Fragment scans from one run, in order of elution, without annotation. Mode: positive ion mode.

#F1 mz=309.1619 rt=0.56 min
strong (>30%): 181.049 225.076 231.066 275.092
medium (5-30%): 129.026 173.052 220.036 242.059 260.069 276.097

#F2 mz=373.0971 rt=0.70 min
strong (>30%): 223.063 287.057
medium (5-30%): 129.104 153.018 177.058 224.062 267.065 288.058 295.057 312.068

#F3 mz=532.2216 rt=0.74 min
strong (>30%): 473.147 474.149
medium (5-30%): 231.064 265.090 275.093 297.110 319.084 325.105 342.105 475.153

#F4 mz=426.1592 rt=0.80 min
strong (>30%): 254.082 426.155
medium (5-30%): 193.072 260.089 272.093 285.102 302.106 390.128 408.143 409.149

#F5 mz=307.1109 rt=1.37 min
strong (>30%): 261.104
medium (5-30%): 262.107 307.108
weak (<5%): 146.060

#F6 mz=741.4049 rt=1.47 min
strong (>30%): 84.958 167.038 222.088 226.105 304.874 310.080 338.107 478.001 622.035 626.414

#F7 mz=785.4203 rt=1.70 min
strong (>30%): 785.413
medium (5-30%): 313.165 622.041
weak (<5%): 267.886 271.056 273.081 331.091 351.092 618.919 724.962

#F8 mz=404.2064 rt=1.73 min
strong (>30%): 146.061 193.075 261.103 305.139 335.096 336.106 338.129 339.217 349.184 373.965

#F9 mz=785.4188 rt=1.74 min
strong (>30%): 785.414
weak (<5%): 120.088 378.988 414.125 436.092 484.034 497.420 549.342 622.031 673.221

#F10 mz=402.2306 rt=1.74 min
strong (>30%): 115.960 133.968 247.933 331.964
medium (5-30%): 207.055 233.065 251.084 261.104 277.106 373.971

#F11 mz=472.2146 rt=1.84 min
strong (>30%): 178.098 196.109
medium (5-30%): 110.074 179.095 184.109
weak (<5%): 139.035 197.111 454.193 454.251

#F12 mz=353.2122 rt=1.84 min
strong (>30%): 196.096
medium (5-30%): 136.075 137.085 167.022 196.060 197.102 247.940 258.099 334.140
weak (<5%): 224.881

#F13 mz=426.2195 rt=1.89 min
strong (>30%): 120.088 136.073 209.086 305.127 331.161 424.228 426.216
medium (5-30%): 274.061 324.235 331.218

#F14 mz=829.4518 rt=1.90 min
strong (>30%): 164.065 181.043 209.084 245.128 251.153 328.992 581.192 622.026 644.012 660.506

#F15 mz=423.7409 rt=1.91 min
strong (>30%): 133.063 251.083 277.090 305.160 321.126 331.218 347.176 391.195 393.208 419.218

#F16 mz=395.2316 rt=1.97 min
strong (>30%): 272.131
medium (5-30%): 136.075 150.091 188.099 196.116 198.090 236.034 258.095 273.134 304.898

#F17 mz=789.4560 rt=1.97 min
strong (>30%): 789.447
medium (5-30%): 372.126
weak (<5%): 142.034 159.089 178.122 222.138 437.102 615.390 644.033 787.404

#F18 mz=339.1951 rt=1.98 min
strong (>30%): 136.075 164.071
medium (5-30%): 126.094 165.074 182.080
weak (<5%): 93.074 169.071 184.073

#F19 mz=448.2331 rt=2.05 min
strong (>30%): 448.231
medium (5-30%): 157.135 233.067 242.017 255.116 257.016 301.146 375.199 391.196 435.223

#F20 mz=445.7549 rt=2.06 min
strong (>30%): 166.086 301.153 391.198
medium (5-30%): 152.072 207.053 277.098 302.158 305.158 347.163 435.225

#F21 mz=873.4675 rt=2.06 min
strong (>30%): 873.460
medium (5-30%): 622.031 871.332
weak (<5%): 95.084 310.091 323.320 324.101 581.226 623.031 733.074

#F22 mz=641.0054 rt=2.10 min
strong (>30%): 582.023 602.022
medium (5-30%): 331.082 343.132 359.154 477.989 501.104 540.006 603.023 637.986

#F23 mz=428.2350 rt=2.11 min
strong (>30%): 99.041 107.047 133.065 218.011 270.132 271.853 302.131 323.094 385.038 428.233

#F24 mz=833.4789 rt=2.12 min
strong (>30%): 833.473
medium (5-30%): 136.071 211.094 211.118 258.140 259.087 293.110 330.060 383.149 622.028

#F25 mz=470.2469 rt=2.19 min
strong (>30%): 470.245
medium (5-30%): 89.057 233.081 235.190 277.096 284.098 285.074 295.158 435.134 451.221

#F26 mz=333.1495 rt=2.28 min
strong (>30%): 227.121 255.114
medium (5-30%): 199.127 210.110 227.077 240.091 256.115 266.077 268.083 331.207

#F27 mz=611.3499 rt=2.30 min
strong (>30%): 345.182 470.264 471.269 486.261
medium (5-30%): 133.085 166.086 180.101 346.187 487.263
weak (<5%): 124.080

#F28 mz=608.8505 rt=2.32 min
strong (>30%): 345.182 393.212 470.265 486.256
medium (5-30%): 133.087 217.105 261.132 305.155 349.180 437.235

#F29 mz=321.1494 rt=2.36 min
strong (>30%): 190.087 216.103 230.117 258.115
medium (5-30%): 138.093 148.076 164.069 259.120 276.129 304.122

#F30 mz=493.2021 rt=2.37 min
strong (>30%): 133.066 144.080 151.039 217.097 271.099
medium (5-30%): 145.086 171.095 188.074 272.103 289.106

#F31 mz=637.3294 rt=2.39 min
strong (>30%): 343.165 344.172
medium (5-30%): 345.177 469.259 470.258 512.239 637.320

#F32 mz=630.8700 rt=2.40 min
strong (>30%): 217.105 261.133 305.148 305.174 349.184 393.210 437.239
medium (5-30%): 89.059 287.155 375.199

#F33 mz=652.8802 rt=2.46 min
strong (>30%): 337.105
medium (5-30%): 133.084 305.158 321.127 338.110 349.178 393.201 437.252 481.263 525.296

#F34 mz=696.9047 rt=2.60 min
strong (>30%): 89.062 111.044 133.087 155.068 177.114 349.182 393.211 437.236 481.263 525.290

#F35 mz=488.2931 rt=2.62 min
strong (>30%): 196.107
medium (5-30%): 178.098 197.106 474.357 488.293
weak (<5%): 128.074 168.104

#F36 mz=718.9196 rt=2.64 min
strong (>30%): 99.046 131.075 133.088 155.073 177.114 305.152 393.222 437.234 481.267 525.299

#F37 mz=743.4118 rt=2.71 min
strong (>30%): 743.404
medium (5-30%): 133.086 305.152 349.181 394.212 481.264 569.310 570.319 740.396 740.887

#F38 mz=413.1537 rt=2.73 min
strong (>30%): 367.143 413.150
medium (5-30%): 107.049 248.112 249.109 261.102 294.113 368.145
weak (<5%): 252.101 339.226

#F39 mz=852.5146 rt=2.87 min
strong (>30%): 852.509
weak (<5%): 852.277

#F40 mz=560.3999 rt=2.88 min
strong (>30%): 560.395
medium (5-30%): 107.089 123.114 177.056 233.063 321.127 339.031 437.235 481.265 558.293

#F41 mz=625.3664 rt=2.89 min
strong (>30%): 622.029 623.032
medium (5-30%): 344.173 468.250 469.254 477.991 540.007 558.018 593.333
weak (<5%): 541.008

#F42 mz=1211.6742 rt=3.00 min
strong (>30%): 595.348 617.330 618.332
medium (5-30%): 492.244 596.358 619.338
weak (<5%): 615.315

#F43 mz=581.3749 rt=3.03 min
strong (>30%): 331.200 456.286 457.289 581.371
medium (5-30%): 150.097 152.107 180.103 330.193 332.201 579.341

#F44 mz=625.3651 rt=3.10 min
strong (>30%): 622.029 623.032
medium (5-30%): 468.250 477.989 540.005 558.017 593.333
weak (<5%): 541.008

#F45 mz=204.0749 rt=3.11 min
strong (>30%): 139.054 152.062 163.015 166.067 167.073 173.017 194.060 195.048 195.069
medium (5-30%): 162.025

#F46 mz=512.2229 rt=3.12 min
strong (>30%): 367.143
medium (5-30%): 107.051 144.083 194.090 250.123 287.143 368.149 395.135 396.135 466.212

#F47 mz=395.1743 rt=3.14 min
strong (>30%): 243.088 244.095 288.122
medium (5-30%): 245.096 289.126 290.127
weak (<5%): 257.108

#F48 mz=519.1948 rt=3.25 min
strong (>30%): 519.194
medium (5-30%): 107.051 367.143 473.183 474.188
weak (<5%): 261.113 374.193 413.146 414.166 475.213

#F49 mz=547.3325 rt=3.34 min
strong (>30%): 272.152 298.167 422.244
medium (5-30%): 225.140 271.142 297.159 299.171 423.247 424.253 547.326

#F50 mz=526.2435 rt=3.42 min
strong (>30%): 367.144
medium (5-30%): 107.049 120.079 217.132 236.108 250.124 291.137 368.146 369.148 395.147

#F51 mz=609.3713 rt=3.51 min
strong (>30%): 359.196 484.282 485.281 609.365
medium (5-30%): 166.087 180.102 360.201
weak (<5%): 482.146 486.291

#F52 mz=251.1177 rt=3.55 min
strong (>30%): 182.050
medium (5-30%): 134.046 165.024 194.048
weak (<5%): 150.003 183.051 184.048

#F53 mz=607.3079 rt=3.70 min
strong (>30%): 321.159 322.166 323.171 446.245 447.247 448.257 480.128 571.326 572.328
medium (5-30%): 315.050

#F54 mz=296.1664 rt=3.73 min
strong (>30%): 126.095 152.073 197.111 198.113 211.123 239.115 240.124 271.143 273.124 278.248

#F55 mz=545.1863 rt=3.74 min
strong (>30%): 299.175 300.183
medium (5-30%): 377.102 389.102 390.102 424.261 425.267 509.162 527.173 545.180

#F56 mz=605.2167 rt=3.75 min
strong (>30%): 480.130
medium (5-30%): 166.086 180.099 315.051 316.056 481.133
weak (<5%): 168.101 482.133

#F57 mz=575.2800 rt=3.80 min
strong (>30%): 323.173 361.108 448.257 490.189 573.344
medium (5-30%): 148.076 189.057 192.103 354.136 474.192

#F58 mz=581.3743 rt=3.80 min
strong (>30%): 300.182 422.244 423.249 424.259 425.261 549.346
medium (5-30%): 257.170 299.174 301.183 550.346

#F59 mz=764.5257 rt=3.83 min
strong (>30%): 430.333 490.349 491.365
medium (5-30%): 147.044 265.134 273.219 383.300 412.317 431.334 491.260

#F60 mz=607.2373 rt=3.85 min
strong (>30%): 315.051 464.220
medium (5-30%): 168.101 299.139 301.157 316.054 421.238 465.225 466.234 589.304

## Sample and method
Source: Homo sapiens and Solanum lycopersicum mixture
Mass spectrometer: maXis
Study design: Benchmark dataset of defined mixtures of four extracts (NIST human serum, two human fecal samples, tomato seedling) at different ratios, run in triplicate. Three chromatographic conditions were run on a qTOF to test ordination methods.
Material: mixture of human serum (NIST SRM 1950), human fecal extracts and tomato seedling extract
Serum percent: 0
Extract: 70/30 methanol/water, SPE Oasis HLB
Dataset: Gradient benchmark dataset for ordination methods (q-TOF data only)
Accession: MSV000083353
